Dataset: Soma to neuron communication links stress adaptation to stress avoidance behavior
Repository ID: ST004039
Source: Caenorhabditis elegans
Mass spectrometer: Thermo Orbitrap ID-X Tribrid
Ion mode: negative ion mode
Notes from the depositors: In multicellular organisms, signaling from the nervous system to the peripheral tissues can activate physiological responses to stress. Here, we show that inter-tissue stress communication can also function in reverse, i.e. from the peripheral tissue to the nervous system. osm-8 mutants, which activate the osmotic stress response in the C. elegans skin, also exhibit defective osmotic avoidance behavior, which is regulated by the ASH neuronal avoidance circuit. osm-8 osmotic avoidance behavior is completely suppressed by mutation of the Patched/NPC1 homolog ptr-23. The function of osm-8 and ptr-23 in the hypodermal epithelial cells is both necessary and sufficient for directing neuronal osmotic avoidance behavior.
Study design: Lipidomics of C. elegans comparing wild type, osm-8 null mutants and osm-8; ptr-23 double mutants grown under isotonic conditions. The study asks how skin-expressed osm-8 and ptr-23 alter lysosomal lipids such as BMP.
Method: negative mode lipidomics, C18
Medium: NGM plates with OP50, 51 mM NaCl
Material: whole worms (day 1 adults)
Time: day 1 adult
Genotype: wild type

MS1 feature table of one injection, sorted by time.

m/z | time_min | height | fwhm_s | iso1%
455.3374 | 3.54 | 1.3e5 | 32 | -
509.3846 | 3.54 | 1.1e5 | 29 | -
371.2436 | 3.54 | 1.1e5 | 32 | -
951.5417 | 3.54 | 9.5e4 | 49 | -
531.2808 | 3.54 | 9.3e4 | 41 | -
471.2597 | 3.54 | 8.7e4 | 40 | -
375.2385 | 3.54 | 7.6e4 | 38 | -
933.5318 | 3.54 | 6.4e4 | 17 | -
327.2539 | 3.57 | 3.6e5 | 27 | 28
730.4298 | 3.57 | 1.9e5 | 11 | 53
846.4759 | 3.57 | 1.6e5 | 35 | -
926.5387 | 3.57 | 1.5e5 | 46 | -
411.3112 | 3.57 | 1.5e5 | 26 | -
576.0931 | 3.57 | 1.0e5 | 17 | -
443.3010 | 3.57 | 8.9e4 | 29 | -
346.2596 | 3.57 | 8.4e4 | 27 | -
425.2906 | 3.57 | 8.3e4 | 38 | -
942.5332 | 3.57 | 8.3e4 | 26 | -
370.3038 | 3.57 | 8.1e4 | 46 | -
573.3291 | 3.57 | 7.3e4 | 17 | -
589.2861 | 3.57 | 6.8e4 | 38 | -
583.4213 | 3.57 | 6.7e4 | 67 | -
372.2752 | 3.60 | 5.0e5 | 8 | -
451.2006 | 3.60 | 3.8e5 | 6 | -
391.1794 | 3.60 | 3.2e5 | 6 | -
693.4037 | 3.60 | 3.0e5 | 5 | -
948.5216 | 3.60 | 2.6e5 | 24 | -
660.3880 | 3.60 | 2.4e5 | 9 | -
706.4293 | 3.60 | 2.0e5 | 8 | -
429.2127 | 3.60 | 1.9e5 | 20 | -
648.3878 | 3.60 | 1.9e5 | 11 | -
487.3273 | 3.60 | 1.7e5 | 8 | -
531.2000 | 3.60 | 1.6e5 | 8 | -
663.3575 | 3.60 | 1.4e5 | 6 | -
924.5230 | 3.60 | 1.3e5 | 29 | -
704.4137 | 3.60 | 1.2e5 | 11 | -
497.3481 | 3.60 | 1.1e5 | 18 | -
581.4421 | 3.60 | 1.0e5 | 35 | -
441.3580 | 3.60 | 9.9e4 | 47 | -
455.3011 | 3.60 | 8.2e4 | 30 | -
840.4659 | 3.60 | 7.8e4 | 27 | -
409.2955 | 3.60 | 7.7e4 | 27 | -
543.3538 | 3.60 | 6.3e4 | 15 | -
473.2829 | 3.62 | 4.3e5 | 29 | 30
937.5142 | 3.62 | 3.6e5 | 9 | 58
530.1975 | 3.62 | 2.4e5 | 9 | -
483.3688 | 3.62 | 2.3e5 | 15 | -
425.3268 | 3.62 | 2.1e5 | 46 | -
427.3425 | 3.62 | 1.9e5 | 21 | -
367.2850 | 3.62 | 1.9e5 | 43 | -
465.2231 | 3.62 | 1.8e5 | 8 | -
341.2330 | 3.62 | 1.7e5 | 62 | -
495.4050 | 3.62 | 1.7e5 | 32 | -
353.2694 | 3.62 | 1.5e5 | 43 | -
511.3639 | 3.62 | 1.5e5 | 8 | -
367.3215 | 3.62 | 1.5e5 | 9 | -
468.3773 | 3.62 | 1.5e5 | 15 | -
950.5377 | 3.62 | 1.4e5 | 44 | -
385.2954 | 3.62 | 1.3e5 | 27 | -
385.2590 | 3.62 | 1.3e5 | 30 | -
952.5531 | 3.62 | 1.2e5 | 47 | -
527.3950 | 3.62 | 1.2e5 | 14 | -
597.4368 | 3.62 | 1.2e5 | 12 | -
399.3111 | 3.62 | 1.1e5 | 18 | -
398.3353 | 3.62 | 1.1e5 | 21 | -
552.3304 | 3.62 | 1.1e5 | 8 | -
620.3563 | 3.62 | 1.0e5 | 17 | -
467.3374 | 3.62 | 1.0e5 | 27 | -
567.4628 | 3.62 | 9.9e4 | 50 | -
443.3373 | 3.62 | 9.7e4 | 12 | -
270.2154 | 3.62 | 9.6e4 | 14 | -
637.4681 | 3.62 | 9.4e4 | 12 | -
900.5220 | 3.62 | 9.2e4 | 15 | -
441.2851 | 3.62 | 8.5e4 | 46 | -
473.2024 | 3.62 | 8.1e4 | 33 | -
870.5125 | 3.62 | 8.1e4 | 27 | -
403.1605 | 3.62 | 7.8e4 | 138 | -
369.3006 | 3.65 | 4.2e5 | 36 | -
327.2903 | 3.65 | 2.8e5 | 9 | -
467.3739 | 3.65 | 2.3e5 | 46 | -
455.3738 | 3.65 | 2.3e5 | 30 | 32
353.3058 | 3.65 | 2.2e5 | 32 | -
960.5441 | 3.65 | 2.0e5 | 26 | -
932.5271 | 3.65 | 2.0e5 | 12 | -
413.3269 | 3.65 | 1.9e5 | 43 | -
383.2800 | 3.65 | 1.9e5 | 27 | -
329.2332 | 3.65 | 1.7e5 | 35 | -
425.3633 | 3.65 | 1.5e5 | 62 | -
497.3845 | 3.65 | 1.5e5 | 43 | -
371.2800 | 3.65 | 1.5e5 | 43 | -
539.3952 | 3.65 | 1.3e5 | 18 | -
944.5493 | 3.65 | 1.3e5 | 36 | -
618.3409 | 3.65 | 1.2e5 | 11 | -
299.2226 | 3.65 | 1.1e5 | 23 | -
381.3006 | 3.65 | 1.1e5 | 32 | -
862.4709 | 3.65 | 8.2e4 | 20 | -
513.4158 | 3.65 | 7.0e4 | 39 | -
512.4036 | 3.65 | 6.6e4 | 14 | -
341.1237 | 3.65 | 6.3e4 | 50 | -
311.2589 | 3.67 | 4.1e5 | 15 | 21
295.2639 | 3.67 | 3.8e5 | 9 | -
397.3319 | 3.67 | 1.9e5 | 43 | -
382.3403 | 3.67 | 1.9e5 | 33 | -
469.3895 | 3.67 | 1.6e5 | 38 | -
437.3632 | 3.67 | 1.5e5 | 43 | -
453.3582 | 3.67 | 1.5e5 | 35 | -
439.3426 | 3.67 | 1.3e5 | 35 | -
412.3509 | 3.67 | 1.1e5 | 50 | -
485.3480 | 3.67 | 6.8e4 | 76 | -
925.5268 | 3.67 | 5.5e4 | 14 | -
395.3163 | 3.70 | 1.9e5 | 32 | -
355.2850 | 3.70 | 1.7e5 | 47 | -
541.4109 | 3.70 | 1.0e5 | 39 | -
397.2955 | 3.70 | 9.9e4 | 35 | -
462.2987 | 3.72 | 3.8e5 | 5 | -
744.4453 | 3.72 | 3.5e5 | 12 | 48
405.2221 | 3.72 | 2.6e5 | 6 | -
431.3163 | 3.72 | 2.4e5 | 6 | -
491.3374 | 3.72 | 1.8e5 | 6 | -
548.2966 | 3.72 | 1.7e5 | 9 | -
325.2747 | 3.72 | 1.7e5 | 74 | -
604.3615 | 3.72 | 1.7e5 | 12 | -
738.4556 | 3.72 | 1.6e5 | 6 | -
409.3319 | 3.72 | 1.5e5 | 47 | -
949.5257 | 3.72 | 1.3e5 | 23 | -
739.0187 | 3.72 | 1.3e5 | 8 | -
830.4814 | 3.72 | 1.3e5 | 30 | -
720.4447 | 3.72 | 1.2e5 | 9 | -
551.4314 | 3.72 | 1.1e5 | 41 | -
569.4420 | 3.72 | 9.7e4 | 33 | -
567.4263 | 3.72 | 9.7e4 | 47 | -
878.4655 | 3.72 | 9.5e4 | 26 | -
493.3895 | 3.72 | 8.4e4 | 35 | -
639.4838 | 3.72 | 6.2e4 | 38 | -
411.3476 | 3.75 | 3.5e5 | 36 | -
698.2860 | 3.75 | 3.3e5 | 8 | -
299.0263 | 3.75 | 2.8e5 | 6 | -
517.3380 | 3.75 | 2.4e5 | 8 | -
913.5135 | 3.75 | 1.8e5 | 6 | -
408.3116 | 3.75 | 1.6e5 | 6 | -
795.2726 | 3.75 | 1.3e5 | 11 | -
357.2643 | 3.75 | 1.3e5 | 8 | -
469.3531 | 3.75 | 1.2e5 | 33 | -
927.5423 | 3.75 | 1.2e5 | 38 | -
553.4472 | 3.75 | 1.1e5 | 53 | -
583.4577 | 3.75 | 9.9e4 | 33 | -
595.4576 | 3.75 | 9.0e4 | 36 | -
525.3795 | 3.75 | 8.3e4 | 32 | -
908.5279 | 3.75 | 7.9e4 | 17 | -
896.5286 | 3.75 | 7.4e4 | 12 | -
499.3637 | 3.75 | 7.0e4 | 15 | -
513.3425 | 3.75 | 6.7e4 | 8 | -
272.1218 | 3.75 | 6.6e4 | 12 | -
593.4786 | 3.75 | 5.7e4 | 8 | -
280.2362 | 3.75 | 5.5e4 | 14 | -
354.3091 | 3.75 | 5.4e4 | 11 | -
359.2199 | 3.77 | 5.1e5 | 8 | 24
503.2137 | 3.77 | 3.3e5 | 8 | -
375.2749 | 3.77 | 2.4e5 | 11 | -
280.2281 | 3.77 | 2.3e5 | 6 | -
511.4001 | 3.77 | 1.6e5 | 33 | -
439.3788 | 3.77 | 1.6e5 | 46 | -
525.4158 | 3.77 | 1.3e5 | 50 | -
616.3612 | 3.77 | 1.1e5 | 17 | -
481.3896 | 3.77 | 1.1e5 | 36 | -
423.3476 | 3.77 | 1.0e5 | 46 | -
934.5431 | 3.77 | 1.0e5 | 32 | -
628.3615 | 3.77 | 6.6e4 | 6 | -
843.4840 | 3.77 | 6.4e4 | 12 | -
580.3616 | 3.77 | 6.2e4 | 9 | -
555.4628 | 3.77 | 6.2e4 | 26 | -
611.4525 | 3.77 | 5.8e4 | 15 | -
507.3322 | 3.80 | 2.6e5 | 26 | 22
548.4165 | 3.80 | 1.5e5 | 6 | -
676.3807 | 3.80 | 1.4e5 | 8 | -
590.3459 | 3.80 | 1.1e5 | 12 | -
483.3323 | 3.80 | 6.4e4 | 9 | -
756.4445 | 3.80 | 6.2e4 | 11 | -
666.3983 | 3.80 | 5.9e4 | 8 | -
471.3687 | 3.82 | 9.5e4 | 15 | -
576.0937 | 3.82 | 6.8e4 | 8 | -
692.4137 | 3.85 | 2.3e5 | 9 | 30
414.3585 | 3.85 | 1.4e5 | 8 | -
642.3772 | 3.85 | 1.3e5 | 11 | -
483.4051 | 3.85 | 1.0e5 | 46 | -
876.5041 | 3.85 | 1.0e5 | 9 | -
606.3412 | 3.85 | 9.4e4 | 17 | -
563.3525 | 3.85 | 6.9e4 | 6 | -
427.3061 | 3.87 | 2.0e5 | 9 | -
592.3618 | 3.87 | 2.0e5 | 8 | -
575.3458 | 3.87 | 1.2e5 | 6 | -
770.4601 | 3.87 | 8.6e4 | 15 | -
447.3112 | 3.87 | 5.8e4 | 6 | -
471.3324 | 3.87 | 5.5e4 | 14 | -
358.2959 | 3.90 | 2.4e5 | 12 | -
520.3405 | 3.90 | 1.3e5 | 11 | -
888.5234 | 3.90 | 1.2e5 | 43 | -
732.4446 | 3.90 | 6.5e4 | 14 | -
649.1119 | 3.90 | 6.0e4 | 27 | -
301.0927 | 3.90 | 5.1e4 | 9 | -
